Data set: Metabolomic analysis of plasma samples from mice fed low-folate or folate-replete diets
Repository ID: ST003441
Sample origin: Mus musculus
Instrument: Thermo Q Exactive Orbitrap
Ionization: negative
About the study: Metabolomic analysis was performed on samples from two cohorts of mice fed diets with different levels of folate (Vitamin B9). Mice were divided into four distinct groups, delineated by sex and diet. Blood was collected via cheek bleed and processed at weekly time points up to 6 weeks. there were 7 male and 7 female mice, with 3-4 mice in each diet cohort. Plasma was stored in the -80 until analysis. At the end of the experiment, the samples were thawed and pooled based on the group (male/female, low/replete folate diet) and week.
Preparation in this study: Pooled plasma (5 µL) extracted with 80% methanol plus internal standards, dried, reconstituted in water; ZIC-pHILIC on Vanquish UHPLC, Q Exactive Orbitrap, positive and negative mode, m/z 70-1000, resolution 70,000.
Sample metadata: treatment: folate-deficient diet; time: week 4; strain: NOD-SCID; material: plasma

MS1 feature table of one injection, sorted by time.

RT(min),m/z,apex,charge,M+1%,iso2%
12.88,196.929,5.3e4,-,-,-
12.90,170.997,1.1e5,-,-,-
12.90,139.007,1.0e5,-,-,-
12.90,159.114,7.0e4,-,-,-
12.90,154.063,6.8e4,-,-,-
12.92,118.952,4.4e4,-,-,-
12.94,174.947,1.7e5,-,-,-
12.94,337.899,3.3e4,-,-,-
12.96,96.970,4.3e5,-,-,-
12.96,173.958,1.6e5,-,-,-
12.96,233.925,4.9e4,-,-,-
12.98,174.955,1.1e5,-,-,-
12.98,310.903,8.3e4,-,-,-
13.00,232.925,3.6e5,-,-,-
13.00,156.944,7.8e4,-,-,-
13.00,155.947,7.7e4,-,-,-
13.00,406.904,7.0e4,-,-,-
13.03,336.899,1.4e5,-,-,-
13.03,234.914,8.9e4,-,-,-
13.03,224.916,5.8e4,-,-,-
13.03,259.921,4.2e4,-,-,-
13.03,235.122,3.9e4,-,-,-
13.05,158.945,4.9e4,-,-,-
13.05,888.572,3.4e4,-,-,-
13.15,280.904,5.8e4,-,-,-
13.15,320.896,5.0e4,-,-,-
13.17,194.940,9.1e4,-,-,-
13.17,134.973,6.7e4,-,-,-
13.17,140.979,5.9e4,-,-,-
13.19,162.961,1.2e5,-,-,-
13.19,206.047,5.7e4,-,-,-
13.21,358.881,6.0e4,1,21,19
13.21,180.959,5.3e4,-,-,-
13.21,314.888,3.8e4,-,-,-
13.21,206.951,3.8e4,-,-,-
13.21,140.966,3.3e4,-,-,-
13.23,204.914,6.8e4,-,-,-
13.23,156.956,4.4e4,-,-,-
13.23,312.012,3.7e4,-,-,-
13.23,219.172,3.3e4,-,-,-
13.27,298.914,8.8e4,-,-,-
13.27,228.932,8.1e4,-,-,-
13.27,188.940,7.0e4,-,-,-
13.29,222.916,4.3e4,-,-,-
13.39,240.871,3.4e4,-,-,-
13.43,386.034,1.6e5,1,13,11
13.43,389.038,7.9e4,-,-,-
13.45,408.016,3.3e4,-,-,-
13.49,319.064,9.3e4,-,-,-
13.51,128.997,1.2e5,-,-,-
13.51,287.040,3.9e4,-,-,-
13.51,141.067,3.7e4,-,-,-
13.53,115.077,1.9e5,-,-,-
13.53,251.063,4.3e4,-,-,-
13.53,334.143,3.3e4,-,-,-
13.55,185.091,2.3e5,-,-,-
13.57,146.102,2.0e5,-,-,-
13.63,153.113,2.1e5,-,-,-
13.63,203.089,9.7e4,1,12,17
13.63,269.074,4.5e4,-,-,-
13.63,219.172,3.3e4,-,-,-
13.65,265.058,1.7e5,-,-,-
13.65,353.179,7.2e4,-,-,-
13.65,331.185,5.7e4,1,29,20
13.65,181.060,5.2e4,-,-,-
13.65,229.081,3.6e4,-,-,-
13.67,121.030,2.8e5,-,-,-
13.67,96.009,7.5e4,-,-,-
13.67,219.067,6.2e4,-,-,-
13.67,419.151,3.4e4,-,-,-
13.69,80.965,2.2e5,-,-,-
13.69,115.077,2.1e5,-,-,-
13.71,76.970,3.3e5,-,-,-
13.73,291.056,8.4e4,-,-,-
13.75,321.201,4.3e4,-,-,-
13.77,313.187,2.5e5,1,14,-
13.79,243.082,3.6e4,-,-,-
13.81,121.030,2.8e5,-,-,-
13.86,314.887,3.9e4,-,-,-
13.88,162.961,9.3e4,-,-,-
13.88,188.940,4.8e4,-,-,-
13.88,204.914,4.6e4,-,-,-
13.90,228.932,4.3e4,-,-,-
13.92,76.970,3.6e5,-,-,-
13.94,358.882,3.1e4,-,-,-
13.96,94.993,6.9e4,-,-,-
13.98,341.193,1.5e5,1,14,-
13.98,125.900,3.4e4,-,-,-
14.00,80.965,2.2e5,-,-,-
14.02,301.051,9.2e4,-,-,-
14.04,76.970,3.7e5,-,-,-
14.04,173.097,5.6e4,-,-,-
14.04,279.069,4.8e4,-,-,-
14.04,315.046,3.5e4,-,-,-
14.04,125.901,3.4e4,-,-,-
14.06,253.077,4.8e4,-,-,-
14.06,413.163,3.8e4,-,-,-
14.08,173.111,4.3e4,-,-,-
14.10,115.077,2.0e5,-,-,-
14.10,384.193,1.3e5,1,19,-
14.10,293.064,1.2e5,-,-,-
14.10,385.174,6.2e4,-,-,-
14.10,229.062,6.1e4,-,-,-
14.10,455.016,3.2e4,-,-,-
14.12,156.078,3.3e5,-,-,-
14.12,521.329,2.4e5,1,21,-
14.12,379.207,2.3e5,1,8,-
14.12,391.181,1.7e5,1,13,-
14.12,565.295,1.0e5,1,25,-
14.12,182.110,6.8e4,-,-,-
14.12,213.085,6.4e4,-,-,-
14.12,357.225,6.1e4,-,-,-
14.12,575.303,3.2e4,-,-,-
14.14,138.094,3.5e5,-,-,-
14.14,347.217,2.0e5,1,13,-
14.14,174.102,1.4e5,-,-,-
14.14,211.061,8.9e4,-,-,-
14.14,695.445,5.2e4,1,35,-
14.14,485.027,3.7e4,-,-,-
14.16,531.337,9.5e4,-,-,-
14.16,362.149,5.0e4,-,-,-
14.16,369.189,3.9e4,-,-,-
14.16,355.057,3.6e4,-,-,-
14.18,187.071,5.6e4,-,-,-
14.18,271.082,4.8e4,-,-,-
14.18,123.947,4.6e4,-,-,-
14.18,401.189,3.7e4,-,-,-
14.18,245.088,3.6e4,-,-,-
14.18,194.034,3.2e4,-,-,-
14.20,121.030,2.7e5,-,-,-
14.22,205.095,1.1e5,-,-,-
14.24,235.079,2.1e5,1,8,-
14.30,80.965,2.4e5,-,-,-
14.38,121.030,2.6e5,-,-,-
14.38,114.936,7.8e4,-,-,-
14.50,80.965,2.0e5,-,-,-
14.58,121.030,2.6e5,-,-,-
14.58,187.121,3.9e4,-,-,-
14.60,125.901,3.4e4,-,-,-
14.64,114.936,7.5e4,-,-,-
14.70,121.030,2.6e5,-,-,-
14.79,125.901,3.8e4,-,-,-
14.85,632.176,3.6e4,-,-,-
14.89,80.965,2.2e5,-,-,-
14.89,125.900,3.7e4,-,-,-
14.97,280.904,7.6e4,-,-,-
14.97,196.929,3.4e4,-,-,-
15.05,117.929,3.2e4,-,-,-
15.11,80.965,2.1e5,-,-,-
15.13,116.929,2.5e5,-,-,-
15.17,140.979,8.2e4,-,-,-
15.21,114.936,6.1e4,-,-,-
15.23,257.925,5.8e4,-,-,-
15.29,112.938,4.1e5,-,-,-
15.29,114.933,3.8e4,-,-,-
15.29,134.920,3.1e4,-,-,-
15.40,380.864,3.8e4,-,-,-
15.42,358.882,7.0e4,-,-,-
15.44,206.047,7.1e4,-,-,-
15.50,194.940,1.1e5,-,-,-
15.54,121.030,2.6e5,-,-,-
15.54,258.922,2.0e5,-,-,-
15.56,156.956,6.2e4,-,-,-
15.64,94.993,1.1e5,-,-,-
15.68,121.030,2.5e5,-,-,-
15.70,125.901,7.8e4,-,-,-
15.70,134.961,3.8e4,-,-,-
15.72,95.980,1.8e5,-,-,-
15.76,336.899,1.6e5,1,26,13
15.76,118.942,4.6e4,-,-,-
15.76,484.881,4.4e4,-,-,-
15.76,396.867,3.6e4,-,-,-
15.76,378.844,3.5e4,-,-,-
15.78,194.906,2.7e5,-,-,-
15.78,260.874,2.6e5,-,-,-
15.78,80.965,2.1e5,-,-,-
15.78,406.904,2.0e5,1,23,13
15.78,282.856,1.1e5,-,-,-
15.78,254.982,5.8e4,-,-,-
15.78,78.959,5.4e4,-,-,-
15.78,335.903,4.1e4,-,-,-
15.82,340.841,4.4e4,-,-,-
15.84,121.030,2.5e5,-,-,-
15.84,318.859,1.5e5,-,-,-
15.84,158.926,9.3e4,-,-,-
15.86,197.959,4.5e4,-,-,-
15.88,276.933,9.1e4,-,-,-
15.90,292.892,1.9e5,-,-,-
15.92,125.900,1.0e5,-,-,-
15.94,90.972,1.2e5,-,-,-
15.98,195.906,4.9e4,-,-,-
15.98,78.959,4.3e4,-,-,-
16.02,76.970,4.0e5,-,-,-
16.13,156.944,1.3e5,-,-,-
16.15,125.900,9.2e4,-,-,-
16.15,208.935,5.6e4,-,-,-
16.17,293.892,4.3e4,-,-,-
16.21,310.903,1.1e5,-,-,-
16.21,272.884,4.9e4,-,-,-
16.21,370.870,3.8e4,-,-,-
16.27,298.914,1.1e5,-,-,-
16.35,220.937,7.5e4,-,-,-
16.39,80.965,2.1e5,-,-,-
16.41,155.947,1.3e5,-,-,-
16.41,114.936,5.1e4,-,-,-
16.49,116.929,1.7e5,-,-,-
16.49,94.993,1.4e5,-,-,-
16.49,250.948,1.1e5,-,-,-
16.49,196.867,4.0e4,-,-,-
16.51,122.968,1.4e5,-,-,-
16.51,329.926,3.3e4,-,-,-
16.53,234.922,6.5e4,-,-,-
16.55,234.933,3.7e4,-,-,-
16.57,414.847,5.2e4,-,-,-
16.59,173.958,2.6e5,1,17,5
16.61,74.994,4.0e4,-,-,-
16.63,174.955,1.8e5,-,-,-
16.63,233.925,1.0e5,-,-,-
16.65,328.926,1.7e5,-,-,-
16.65,94.993,1.4e5,-,-,-
16.65,78.959,3.2e4,-,-,-
16.69,392.865,5.9e4,1,23,-
16.73,114.936,5.4e4,-,-,-
16.77,172.971,7.8e4,-,-,-
16.79,139.007,1.4e5,-,-,-
16.79,140.966,4.8e4,-,-,-
16.79,398.874,3.5e4,-,-,-
16.85,94.993,1.5e5,-,-,-
16.92,126.056,3.4e4,-,-,-
16.96,314.887,1.1e5,-,-,-
16.96,114.936,4.9e4,-,-,-
16.96,290.030,3.2e4,-,-,-
16.96,260.929,3.2e4,-,-,-
17.00,170.997,1.2e5,-,-,-
17.04,76.970,3.8e5,-,-,-
17.04,80.965,2.1e5,-,-,-
17.06,354.880,5.0e4,-,-,-
17.08,320.897,7.5e4,-,-,-
17.10,312.012,7.3e4,-,-,-
17.14,121.030,2.4e5,-,-,-
17.14,114.936,5.1e4,-,-,-
17.20,436.829,3.8e4,-,-,-
17.22,165.093,7.7e4,-,-,-
17.26,80.965,2.0e5,-,-,-
17.30,222.916,9.4e4,-,-,-
17.30,114.936,5.1e4,-,-,-
17.32,100.986,1.5e5,-,-,-
17.32,180.959,1.1e5,-,-,-
17.40,254.920,7.7e4,-,-,-
17.42,336.869,4.2e4,-,-,-
17.46,154.960,8.0e4,-,-,-
17.46,178.935,3.9e4,-,-,-
17.48,138.942,3.7e4,-,-,-
17.52,194.953,3.5e4,-,-,-
17.54,204.914,1.4e5,-,-,-
17.54,377.984,5.6e4,-,-,-
17.54,360.889,3.5e4,-,-,-
17.56,244.906,1.4e5,-,-,-
17.56,246.931,8.7e4,-,-,-
17.56,262.909,7.2e4,-,-,-
17.56,376.862,5.6e4,-,-,-
17.60,310.879,1.0e5,-,-,-
17.60,224.916,4.5e4,-,-,-
17.60,312.902,4.1e4,-,-,-
17.62,350.871,8.8e4,-,-,-
17.62,417.977,3.9e4,-,-,-
17.62,352.895,3.3e4,-,-,-
17.62,482.825,3.2e4,-,-,-
17.64,434.857,7.6e4,-,-,-
17.64,416.843,7.4e4,-,-,-
17.64,331.895,6.2e4,-,-,-
17.64,540.821,5.7e4,-,-,-
17.64,456.835,5.0e4,-,-,-
17.64,646.788,4.5e4,-,-,-
17.64,194.869,4.5e4,-,-,-
17.64,474.849,4.0e4,-,-,-
17.64,182.965,3.7e4,-,-,-
17.64,628.774,3.7e4,-,-,-
17.64,394.852,3.6e4,-,-,-
17.64,418.867,3.6e4,-,-,-
17.64,522.806,3.6e4,-,-,-
17.64,303.903,3.5e4,-,-,-
17.64,291.896,3.5e4,-,-,-
17.64,483.948,3.4e4,-,-,-
17.66,384.877,1.1e5,-,-,-
17.66,408.856,5.5e4,-,-,-
17.66,417.863,5.3e4,-,-,-
17.66,351.891,4.4e4,-,-,-
17.66,375.870,4.1e4,-,-,-
17.66,640.783,4.0e4,-,-,-
17.66,470.844,3.9e4,-,-,-
17.66,373.887,3.8e4,-,-,-
17.66,344.878,3.6e4,-,-,-
17.66,364.874,3.4e4,-,-,-
17.66,450.843,3.4e4,-,-,-
17.68,356.886,4.4e4,-,-,-
17.70,123.902,3.3e5,-,-,-
17.70,80.012,2.2e5,-,-,-
17.70,125.900,1.1e5,-,-,-
17.70,852.718,5.7e4,-,-,-
17.70,127.898,5.2e4,-,-,-
17.70,735.757,4.5e4,-,-,-
17.70,841.724,4.5e4,-,-,-
17.70,746.750,4.4e4,-,-,-
17.70,788.742,4.3e4,-,-,-
17.70,693.767,3.5e4,-,-,-
17.70,894.707,3.3e4,-,-,-
17.72,120.973,9.1e4,-,-,-
17.72,107.934,8.0e4,-,-,-
17.74,121.030,2.7e5,-,-,-
17.74,80.965,2.3e5,-,-,-
17.74,895.374,2.0e5,-,-,-
17.74,873.384,2.0e5,-,-,-
17.74,696.775,5.7e4,-,-,-
17.74,803.407,4.2e4,-,-,-
17.74,979.347,4.1e4,-,-,-
17.76,683.444,1.4e5,-,-,-
17.76,188.930,9.2e4,-,-,-
17.76,114.936,8.4e4,-,-,-
17.76,957.186,3.8e4,-,-,-
17.78,109.041,1.5e5,-,-,-
17.78,803.074,9.1e4,-,-,-
17.78,83.025,8.9e4,-,-,-
17.78,754.422,7.4e4,-,-,-
17.80,168.962,6.0e4,-,-,-
17.80,122.931,5.3e4,-,-,-
17.82,228.943,3.9e5,-,-,-
17.82,124.972,2.5e5,-,-,-
17.82,115.077,2.3e5,-,-,-
17.84,950.693,2.7e5,-,-,-
17.84,200.958,1.5e5,-,-,-
17.84,312.012,7.5e4,-,-,-
17.86,270.929,3.7e5,-,-,-
17.86,613.301,3.5e5,-,-,-
17.86,767.418,3.0e5,-,-,-
17.86,188.930,2.7e5,-,-,-
17.86,91.639,2.7e5,-,-,-
17.86,303.910,2.6e5,-,-,-
17.86,122.963,2.4e5,-,-,-
17.86,182.989,2.3e5,-,-,-
17.86,789.743,1.6e5,-,-,-
17.86,229.026,1.5e5,-,-,-
17.86,103.413,1.1e5,-,-,-
17.86,99.006,1.0e5,-,-,-
17.86,719.099,1.0e5,-,-,-
17.86,73.728,8.5e4,-,-,-
17.86,79.865,8.4e4,-,-,-
17.88,614.804,3.3e5,-,-,-
17.88,754.088,2.8e5,-,-,-
17.88,162.970,2.4e5,-,-,-
17.88,343.898,2.2e5,-,-,-
17.88,296.920,2.1e5,-,-,-
17.88,654.792,2.0e5,-,-,-
17.88,208.955,1.9e5,-,-,-
17.88,180.927,1.4e5,-,-,-
17.88,286.891,8.6e4,-,-,-
17.90,277.925,3.1e5,-,-,-
17.90,171.961,3.1e5,-,-,-
17.90,739.262,2.8e5,2,93,-
17.90,686.281,2.7e5,-,-,-
17.90,156.955,2.4e5,-,-,-
17.90,167.961,1.5e5,-,-,-
17.90,82.973,1.4e5,-,-,-
17.90,244.964,1.0e5,-,-,-
17.90,898.212,1.0e5,-,-,-
17.90,931.196,9.5e4,-,-,-
17.90,102.990,9.3e4,-,-,-
17.90,180.971,8.4e4,-,-,-
17.90,163.995,7.0e4,-,-,-
17.92,134.973,3.7e5,-,-,-
17.92,480.854,3.4e5,-,-,-
17.92,560.318,3.0e5,2,50,-
17.92,91.639,2.8e5,-,-,-
17.92,772.250,2.7e5,-,-,-
17.92,482.872,2.6e5,-,-,-
17.92,580.314,2.2e5,2,84,-
17.92,315.402,2.0e5,-,-,-
17.92,79.865,1.6e5,-,-,-
17.92,983.677,1.5e5,-,-,-
17.92,878.215,1.4e5,-,-,-
17.92,866.724,1.2e5,-,-,-
17.92,124.002,1.0e5,-,-,-
17.92,420.865,8.5e4,-,-,-
17.92,372.894,7.3e4,-,-,-
17.92,70.313,6.8e4,-,-,-
17.92,85.752,6.7e4,-,-,-
17.94,295.406,3.9e5,-,-,-
17.94,802.742,3.7e5,-,-,-
17.94,719.267,3.6e5,2,124,-
17.94,190.956,3.2e5,-,-,-
17.94,666.283,3.0e5,-,-,-
17.94,633.298,2.6e5,2,48,-
17.94,732.096,2.3e5,-,-,-
17.94,362.892,2.0e5,-,-,-
17.94,825.230,1.8e5,-,-,-
17.94,845.229,1.7e5,-,-,-
17.94,100.002,1.6e5,-,-,-
17.94,402.885,1.4e5,-,-,-
17.94,183.984,1.3e5,-,-,-
17.94,707.774,1.3e5,-,-,-
